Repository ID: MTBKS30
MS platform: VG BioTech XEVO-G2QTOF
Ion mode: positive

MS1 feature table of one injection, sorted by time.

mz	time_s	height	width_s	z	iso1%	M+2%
186.983	610	4.8e2	11	1	21	-
156.991	610	3.3e2	5	-	-	-
186.979	611	4.3e2	1	1	18	-
149.022	611	4.2e2	2	-	-	-
283.269	611	3.6e2	1	-	-	-
284.912	611	3.2e2	1	-	-	-
112.521	611	4.1e2	1	-	-	-
182.963	611	3.2e2	1	-	-	-
141.983	614	4.4e2	1	-	-	-
223.987	614	3.6e2	1	-	-	-
91.500	614	3.1e2	1	-	-	-
91.505	614	3.4e2	1	-	-	-
156.987	614	3.4e2	1	-	-	-
90.508	614	6.8e2	1	-	-	-
112.519	614	4.9e2	3	-	-	-
283.265	615	7.5e2	3	-	-	-
140.995	615	3.3e2	2	-	-	-
112.521	616	3.8e2	1	-	-	-
223.990	616	3.9e2	3	-	-	-
113.017	616	5.6e2	2	-	-	-
112.518	616	3.9e2	1	1	15	-
163.040	616	3.2e2	1	-	-	-
112.520	617	3.2e2	1	-	-	-
91.504	618	4.1e2	1	-	-	-
223.989	619	4.3e2	4	-	-	-
160.983	619	3.2e2	1	-	-	-
110.021	619	3.5e2	1	-	-	-
112.519	619	5.3e2	1	-	-	-
163.041	619	3.5e2	1	-	-	-
223.992	619	4.0e2	1	-	-	-
186.979	619	3.4e2	2	-	-	-
186.984	620	4.6e2	1	-	-	-
255.233	620	3.5e2	1	-	-	-
283.263	620	8.3e2	3	-	-	-
182.962	621	3.2e2	7	-	-	-
113.018	621	4.4e2	3	-	-	-
140.994	622	3.3e2	1	-	-	-
186.983	622	6.1e2	1	1	14	-
186.981	623	4.3e2	3	-	-	-
111.521	625	7.5e2	5	-	-	-
283.266	625	7.1e2	2	-	-	-
141.987	625	4.3e2	1	-	-	-
281.244	626	3.6e2	1	-	-	-
156.994	626	3.4e2	1	-	-	-
284.908	626	3.5e2	1	-	-	-
131.533	626	4.0e2	1	-	-	-
112.519	626	4.8e2	3	-	-	-
141.983	627	4.7e2	4	-	-	-
113.016	627	4.4e2	1	-	-	-
267.271	627	3.3e2	2	-	-	-
173.133	627	6.8e2	3	-	-	-
255.211	628	5.5e2	4	-	-	-
223.990	628	5.7e2	10	-	-	-
186.983	628	4.8e2	2	-	-	-
163.039	628	3.8e2	2	-	-	-
182.962	628	3.6e2	2	-	-	-
140.997	629	3.2e2	1	-	-	-
113.017	629	4.6e2	2	-	-	-
284.910	629	3.7e2	1	-	-	-
301.218	630	3.9e2	2	-	-	-
182.964	630	3.8e2	2	-	-	-
91.505	630	4.0e2	3	-	-	-
163.040	630	3.8e2	2	-	-	-
156.992	630	3.2e2	4	-	-	-
147.932	630	3.2e2	1	-	-	-
284.912	631	3.2e2	1	-	-	-
182.960	631	3.5e2	2	1	22	-
90.506	631	7.6e2	1	-	-	-
186.981	631	3.9e2	2	-	-	-
163.043	632	3.6e2	2	-	-	-
111.522	632	6.9e2	4	-	-	-
91.504	632	3.8e2	1	-	-	-
139.988	635	8.6e2	15	-	-	-
141.982	635	4.7e2	1	-	-	-
113.019	635	4.3e2	1	-	-	-
90.506	635	7.7e2	2	-	-	-
141.984	637	4.1e2	1	-	-	-
131.534	638	3.4e2	1	-	-	-
91.503	638	3.2e2	1	-	-	-
90.503	638	5.3e2	1	-	-	-
284.912	638	4.0e2	5	-	-	-
113.017	639	5.0e2	1	-	-	-
223.989	639	6.2e2	8	-	-	-
91.504	639	4.2e2	1	-	-	-
255.233	640	3.5e2	1	-	-	-
90.510	640	5.9e2	1	-	-	-
283.270	640	4.2e2	1	-	-	-
111.521	641	6.8e2	2	-	-	-
139.990	641	5.6e2	1	-	-	-
184.991	642	6.6e2	1	-	-	-
102.129	642	3.5e2	1	-	-	-
131.536	642	3.4e2	1	-	-	-
267.268	643	4.4e2	3	-	-	-
91.505	643	3.2e2	2	-	-	-
223.991	643	3.4e2	3	-	-	-
113.017	644	5.1e2	2	-	-	-
131.536	644	3.5e2	1	-	-	-
141.984	644	4.3e2	3	-	-	-
90.507	644	8.1e2	4	-	-	-
140.995	644	3.7e2	2	-	-	-
112.519	644	6.1e2	2	-	-	-
283.264	645	6.1e2	2	-	-	-
267.272	645	4.4e2	1	-	-	-
186.982	645	5.3e2	4	-	-	-
284.912	645	4.0e2	3	-	-	-
91.502	645	3.8e2	0	-	-	-
91.507	646	3.3e2	1	-	-	-
283.271	646	5.3e2	1	-	-	-
223.989	647	3.7e2	1	-	-	-
139.990	647	5.7e2	2	-	-	-
255.232	647	4.8e2	1	-	-	-
184.985	648	4.1e2	1	-	-	-
255.235	648	3.6e2	1	-	-	-
255.228	649	4.9e2	1	-	-	-
101.071	649	5.1e2	2	-	-	-
112.021	649	7.2e2	1	-	-	-
101.069	651	4.2e2	1	-	-	-
255.235	651	5.8e2	1	-	-	-
280.263	651	4.3e2	2	-	-	-
227.202	651	3.5e2	2	-	-	-
255.233	651	8.4e2	3	-	-	-
265.252	651	3.9e2	1	-	-	-
679.438	651	3.2e2	3	-	-	-
284.269	652	7.3e2	2	-	-	-
570.451	652	3.6e2	1	-	-	-
591.384	652	3.3e2	1	-	-	-
354.407	652	3.3e2	2	-	-	-
263.235	652	3.1e2	2	-	-	-
571.600	652	4.3e2	2	-	-	-
299.263	652	4.0e2	1	-	-	-
85.074	652	4.1e2	1	-	-	-
570.599	652	6.8e2	2	-	-	-
297.245	652	5.9e2	2	-	-	-
249.259	653	5.6e2	1	1	29	-
466.401	653	3.3e2	0	-	-	-
482.414	653	4.7e2	0	-	-	-
614.486	653	3.4e2	1	-	-	-
153.129	653	6.5e2	4	-	-	-
503.330	653	5.1e2	1	-	-	-
422.385	653	4.1e2	1	-	-	-
377.321	653	5.7e2	1	-	-	-
482.398	653	3.9e2	1	-	-	-
547.350	653	3.7e2	1	-	-	-
509.415	653	3.2e2	0	-	-	-
227.202	653	4.9e2	1	-	-	-
223.989	653	4.7e2	4	-	-	-
591.377	653	4.3e2	1	-	-	-
297.242	653	7.0e2	4	-	-	-
465.380	653	4.8e2	2	-	-	-
422.380	653	4.3e2	5	-	-	-
445.120	653	3.5e2	1	-	-	-
142.121	653	3.8e2	1	-	-	-
173.132	653	3.5e2	1	-	-	-
547.366	654	7.0e2	2	1	36	-
570.458	654	3.9e2	1	-	-	-
635.418	654	3.8e2	1	-	-	-
354.411	654	3.2e2	2	-	-	-
249.262	654	7.7e2	1	-	-	-
112.018	654	4.8e2	2	-	-	-
373.256	654	3.7e2	3	-	-	-
509.404	654	3.2e2	3	-	-	-
466.411	654	6.0e2	4	-	-	-
139.990	654	3.5e2	2	-	-	-
279.233	656	6.8e2	4	-	-	-
438.381	656	5.9e2	3	-	-	-
265.250	656	3.8e2	2	-	-	-
702.526	656	3.4e2	2	-	-	-
110.021	656	3.2e2	4	-	-	-
614.490	656	5.7e2	2	-	-	-
265.255	656	5.2e2	5	-	-	-
338.342	656	4.2e2	3	-	-	-
679.443	656	4.2e2	3	1	44	-
391.283	656	3.5e2	3	-	-	-
255.234	656	6.1e2	4	-	-	-
482.407	656	5.9e2	4	-	-	-
421.353	656	8.6e2	4	-	-	-
315.199	656	4.1e2	1	-	-	-
547.354	656	3.3e2	1	-	-	-
633.421	656	5.9e2	1	-	-	-
235.207	656	3.7e2	3	-	-	-
459.309	656	7.8e2	7	-	-	-
618.421	656	4.6e2	1	-	-	-
333.299	656	4.4e2	4	-	-	-
634.437	656	3.9e2	1	-	-	-
352.327	656	3.8e2	1	-	-	-
598.638	656	8.6e2	1	-	-	-
635.417	656	6.7e2	3	-	-	-
547.364	656	5.7e2	3	-	-	-
658.505	656	4.1e2	2	-	-	-
383.260	656	4.1e2	2	-	-	-
153.138	656	3.4e2	1	-	-	-
109.102	656	3.3e2	4	-	-	-
378.330	657	3.9e2	3	-	-	-
628.664	657	3.8e2	1	-	-	-
465.388	657	3.5e2	1	-	-	-
153.126	657	5.0e2	1	-	-	-
438.387	657	5.0e2	1	-	-	-
268.085	657	3.2e2	3	-	-	-
381.247	657	5.2e2	2	-	-	-
570.459	657	5.0e2	4	-	-	-
475.382	657	4.1e2	1	-	-	-
146.978	657	3.5e2	1	-	-	-
435.288	657	3.4e2	0	-	-	-
354.414	657	3.2e2	1	-	-	-
503.335	657	6.8e2	4	-	-	-
615.412	657	5.5e2	1	-	-	-
167.107	657	4.8e2	1	-	-	-
391.276	657	3.3e2	0	-	-	-
465.380	657	4.8e2	2	-	-	-
352.316	657	3.8e2	3	-	-	-
316.202	657	3.3e2	1	-	-	-
634.419	657	3.2e2	2	-	-	-
130.162	657	3.1e2	1	-	-	-
421.362	657	4.7e2	1	-	-	-
293.208	657	3.8e2	1	-	-	-
354.409	657	3.8e2	1	-	-	-
636.417	657	3.5e2	1	-	-	-
333.303	657	4.5e2	2	-	-	-
617.405	657	4.2e2	1	-	-	-
241.216	657	3.9e2	1	-	-	-
635.414	658	5.3e2	1	-	-	-
317.207	658	5.3e2	1	-	-	-
112.020	658	4.8e2	1	-	-	-
391.280	658	3.2e2	1	-	-	-
598.637	658	7.2e2	1	-	-	-
617.421	658	3.8e2	1	-	-	-
466.413	658	3.7e2	1	1	28	-
282.278	658	3.3e2	1	-	-	-
146.982	658	6.0e2	3	-	-	-
438.386	658	5.1e2	1	-	-	-
528.249	658	4.4e2	2	-	-	-
422.389	658	4.1e2	1	-	-	-
235.138	658	4.1e2	1	-	-	-
415.285	658	7.3e2	7	1	31	-
482.409	659	7.2e2	3	-	-	-
465.386	659	3.3e2	1	-	-	-
269.250	659	3.2e2	1	-	-	-
549.173	659	3.8e2	2	-	-	-
394.349	659	3.3e2	2	-	-	-
265.254	659	4.7e2	1	-	-	-
371.255	659	4.6e2	3	-	-	-
528.240	659	4.4e2	1	-	-	-
723.465	659	4.0e2	1	-	-	-
170.098	659	3.9e2	1	-	-	-
251.189	659	3.6e2	1	-	-	-
142.096	659	3.1e2	0	-	-	-
279.231	659	4.8e2	2	-	-	-
352.318	659	3.4e2	1	-	-	-
459.316	659	8.1e2	1	-	-	-
130.161	659	3.9e2	1	-	-	-
241.220	659	3.5e2	2	-	-	-
626.665	659	8.5e2	2	-	-	-
526.429	659	6.1e2	1	-	-	-
421.359	659	5.3e2	2	-	-	-
391.281	659	4.3e2	1	-	-	-
195.123	659	3.6e2	1	-	-	-
282.251	659	3.5e2	1	-	-	-
343.232	659	3.2e2	2	-	-	-
249.263	659	3.2e2	1	-	-	-
153.134	659	7.8e2	1	-	-	-
151.099	659	3.4e2	3	-	-	-
187.126	659	5.2e2	1	-	-	-
394.355	659	3.5e2	4	-	-	-
279.235	659	5.7e2	2	-	-	-
333.298	659	5.2e2	2	-	-	-
627.668	659	4.5e2	1	-	-	-
268.081	659	3.6e2	4	-	-	-
391.286	660	5.8e2	3	-	-	-
142.123	660	5.5e2	5	-	-	-
245.115	660	4.3e2	1	-	-	-
295.232	660	4.2e2	0	-	-	-
179.064	660	3.2e2	1	-	-	-
614.480	660	3.7e2	1	-	-	-
142.121	660	5.1e2	1	-	-	-
381.238	660	3.8e2	1	-	-	-
293.212	660	3.6e2	1	-	-	-
110.021	660	3.4e2	2	-	-	-
303.232	660	4.6e2	2	-	-	-
179.070	660	4.5e2	3	-	-	-
794.280	660	4.1e2	1	-	-	-
333.306	660	5.2e2	1	-	-	-
627.658	660	3.9e2	1	-	-	-
570.460	660	3.6e2	1	-	-	-
354.408	660	5.0e2	1	-	-	-
752.218	660	4.9e2	2	1	36	-
207.158	660	4.1e2	1	-	-	-
371.261	660	4.7e2	1	-	-	-
459.300	660	3.6e2	1	-	-	-
711.226	660	3.4e2	1	-	-	-
763.238	661	6.3e2	2	1	45	-
738.245	661	4.4e2	0	-	-	-
710.194	661	5.1e2	1	-	-	-
235.182	661	3.8e2	3	-	-	-
591.381	661	3.6e2	3	-	-	-
459.309	661	5.1e2	1	-	-	-
268.271	661	4.4e2	1	-	-	-
224.166	661	7.6e2	2	-	-	-
711.214	661	4.3e2	1	-	-	-
295.229	661	3.8e2	2	-	-	-
732.149	661	3.5e2	2	-	-	-
279.158	661	3.1e2	2	-	-	-
124.086	661	3.7e2	4	-	-	-
615.417	661	3.5e2	1	-	-	-
354.414	661	3.8e2	1	-	-	-
151.097	661	3.3e2	2	-	-	-
171.144	661	5.8e2	1	-	-	-
459.302	661	4.8e2	1	-	-	-
738.231	661	4.0e2	1	-	-	-
282.253	661	3.6e2	2	-	-	-
723.466	662	3.4e2	2	-	-	-
547.360	662	3.2e2	1	-	-	-
421.356	662	3.2e2	1	-	-	-
245.118	662	3.2e2	1	-	-	-
153.132	662	4.0e2	1	-	-	-
503.333	662	3.8e2	1	-	-	-
333.305	662	3.3e2	1	-	-	-
482.402	662	4.8e2	1	-	-	-
255.229	662	4.8e2	1	-	-	-
279.232	662	5.4e2	2	-	-	-
104.108	662	4.0e2	2	-	-	-
284.332	662	3.5e2	2	-	-	-
635.424	662	4.6e2	1	-	-	-
356.354	662	7.4e2	3	-	-	-
268.271	662	3.2e2	1	-	-	-
570.454	662	3.4e2	1	-	-	-
315.253	663	4.9e2	2	-	-	-
526.439	663	4.2e2	1	-	-	-
268.083	663	3.2e2	3	-	-	-
563.196	663	3.7e2	2	-	-	-
279.161	663	3.4e2	1	-	-	-
394.306	663	3.2e2	2	-	-	-
284.273	663	4.6e2	3	-	-	-
626.653	663	4.2e2	1	-	-	-
130.161	663	4.1e2	3	-	-	-
391.280	663	3.6e2	1	-	-	-
251.187	663	3.2e2	1	-	-	-
153.134	663	4.2e2	2	-	-	-
289.142	663	3.4e2	1	-	-	-
459.316	663	3.9e2	1	-	-	-
187.127	663	3.4e2	2	-	-	-
103.955	663	3.2e2	1	-	-	-
611.305	664	3.5e2	1	-	-	-
626.666	664	3.2e2	1	-	-	-
609.305	664	3.1e2	2	-	-	-
235.181	664	5.1e2	3	-	-	-
333.302	664	3.3e2	2	-	-	-
777.239	664	3.2e2	1	1	40	-
279.231	664	4.5e2	1	1	28	-
207.155	664	3.5e2	1	-	-	-
235.133	664	3.4e2	1	-	-	-
354.410	664	5.4e2	2	-	-	-
297.241	664	3.9e2	1	-	-	-
626.656	664	3.6e2	0	-	-	-
679.442	664	3.4e2	1	-	-	-
547.355	664	4.5e2	1	-	-	-
142.098	664	4.0e2	5	-	-	-
224.164	664	6.8e2	1	-	-	-
207.165	664	3.5e2	1	-	-	-
611.317	665	5.7e2	2	-	-	-
271.288	665	3.9e2	1	-	-	-
255.233	665	4.8e2	3	-	-	-
279.094	665	3.4e2	3	-	-	-
282.254	665	3.3e2	1	-	-	-
391.288	665	4.3e2	3	-	-	-
240.160	665	4.4e2	3	-	-	-
626.661	665	3.3e2	1	-	-	-
295.230	665	3.2e2	2	-	-	-
153.143	665	5.0e2	1	-	-	-
293.208	665	4.5e2	2	-	-	-
170.099	665	3.5e2	1	-	-	-
245.117	665	5.3e2	3	-	-	-
295.225	665	4.4e2	4	-	-	-
570.461	665	3.7e2	1	-	-	-
590.401	665	3.5e2	1	-	-	-
236.141	665	3.2e2	3	-	-	-
254.153	665	5.3e2	3	-	-	-
207.160	666	6.1e2	5	-	-	-
242.285	666	4.4e2	2	-	-	-
187.131	666	3.4e2	0	-	-	-
236.146	666	3.3e2	2	-	-	-
279.233	666	5.5e2	1	-	-	-
251.185	666	4.0e2	1	-	-	-
240.164	666	3.3e2	1	-	-	-
268.080	666	3.4e2	0	-	-	-
794.259	666	3.9e2	3	-	-	-
315.254	666	3.5e2	2	-	-	-
251.190	666	3.2e2	1	-	-	-
136.021	666	4.1e2	1	-	-	-
611.317	667	3.9e2	2	-	-	-
284.293	667	6.3e2	1	-	-	-
391.282	667	4.6e2	1	-	-	-
371.102	667	4.4e2	1	-	-	-
207.158	667	8.5e2	3	-	-	-
130.159	667	6.2e2	13	-	-	-
297.242	667	4.9e2	1	-	-	-
187.127	668	4.2e2	5	-	-	-
622.259	668	4.1e2	1	-	-	-
295.230	668	4.1e2	1	-	-	-
620.270	668	6.1e2	2	-	-	-
254.151	668	4.0e2	2	-	-	-
